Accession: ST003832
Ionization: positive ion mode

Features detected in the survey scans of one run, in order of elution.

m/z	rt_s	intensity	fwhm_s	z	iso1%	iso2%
288.119	470	3.5e5	14	1	12	-
292.113	470	3.4e5	15	1	10	-
277.089	470	2.9e5	17	-	-	-
257.027	470	1.5e5	15	-	-	-
226.050	470	9.2e4	17	-	-	-
276.119	470	9.0e4	18	-	-	-
290.134	470	8.8e4	11	-	-	-
296.148	470	8.8e4	14	-	-	-
294.132	470	7.6e4	11	-	-	-
236.064	470	7.4e4	14	-	-	-
247.057	470	5.0e4	14	-	-	-
402.075	470	4.5e4	8	-	-	-
271.042	470	4.4e4	14	-	-	-
252.108	471	5.2e5	64	-	-	-
222.043	471	4.2e5	18	1	8	-
231.109	471	1.8e5	15	-	-	-
230.113	471	1.3e5	21	-	-	-
218.114	471	1.2e5	17	-	-	-
123.040	471	1.1e5	42	-	-	-
211.012	471	1.0e5	15	-	-	-
175.108	471	7.9e4	15	-	-	-
388.067	471	5.9e4	36	-	-	-
392.059	471	5.3e4	35	-	-	-
385.128	473	2.4e5	15	1	17	-
201.087	473	1.3e5	15	-	-	-
378.113	473	1.2e5	17	-	-	-
164.067	473	1.2e5	38	-	-	-
236.014	473	8.9e4	21	-	-	-
190.082	473	8.1e4	14	-	-	-
255.008	473	5.7e4	36	-	-	-
150.128	475	7.9e4	66	-	-	-
106.086	476	1.6e5	18	-	-	-
146.165	476	1.0e5	21	-	-	-
275.074	476	8.3e4	27	-	-	-
488.141	476	6.7e4	15	-	-	-
175.035	476	6.0e4	15	-	-	-
322.124	476	4.8e4	14	-	-	-
174.998	476	4.8e4	30	-	-	-
486.063	478	9.7e4	36	-	-	-
218.988	478	8.3e4	18	-	-	-
368.098	478	7.1e4	40	-	-	-
193.083	478	6.2e4	12	-	-	-
146.081	478	5.8e4	21	-	-	-
331.113	478	4.4e4	8	-	-	-
379.098	478	4.4e4	21	-	-	-
104.107	479	4.2e5	6	-	-	-
188.035	479	7.9e4	9	-	-	-
166.045	479	7.6e4	10	-	-	-
465.085	479	5.4e4	35	-	-	-
338.101	479	5.1e4	6	-	-	-
344.115	479	4.5e4	10	-	-	-
173.092	481	5.0e5	18	1	7	-
163.108	481	2.5e5	13	-	-	-
171.070	481	1.6e5	13	-	-	-
167.052	481	9.8e4	9	-	-	-
230.186	481	6.1e4	18	-	-	-
117.068	481	6.1e4	16	-	-	-
136.112	482	1.2e5	77	-	-	-
172.058	482	5.6e4	15	-	-	-
77.027	484	2.0e5	15	-	-	-
247.079	484	9.8e4	13	-	-	-
312.996	484	7.5e4	15	-	-	-
442.978	485	4.5e5	13	1	20	-
592.994	485	2.4e5	9	1	21	-
279.046	485	2.3e5	16	-	-	-
244.129	485	2.1e5	16	-	-	-
173.066	485	2.0e5	13	-	-	-
575.968	485	1.5e5	9	-	-	-
231.145	485	1.5e5	15	-	-	-
74.023	485	1.5e5	13	-	-	-
167.053	485	1.1e5	7	-	-	-
78.036	485	9.5e4	12	-	-	-
153.040	485	9.4e4	12	-	-	-
261.108	485	9.1e4	19	-	-	-
156.040	485	9.0e4	12	-	-	-
401.951	485	6.6e4	9	-	-	-
75.026	485	6.1e4	10	-	-	-
296.131	485	4.9e4	23	-	-	-
223.101	485	4.8e4	42	-	-	-
810.132	486	3.5e5	12	1	30	11
102.128	486	1.5e5	39	-	-	-
116.067	486	1.4e5	6	-	-	-
224.128	486	1.4e5	114	-	-	-
229.043	486	1.3e5	19	-	-	-
107.065	486	8.2e4	13	-	-	-
327.158	486	6.7e4	7	-	-	-
116.076	486	6.7e4	19	-	-	-
246.022	486	6.6e4	12	-	-	-
225.048	486	6.5e4	9	-	-	-
383.153	486	6.1e4	13	-	-	-
147.055	486	5.5e4	43	-	-	-
209.003	486	5.2e4	10	-	-	-
316.063	486	5.1e4	36	-	-	-
173.059	486	4.7e4	7	-	-	-
470.040	486	4.6e4	15	-	-	-
231.124	486	4.6e4	53	-	-	-
376.085	488	5.3e5	52	-	-	-
406.131	488	8.0e4	15	-	-	-
172.073	488	7.8e4	15	-	-	-
301.053	488	5.1e4	41	-	-	-
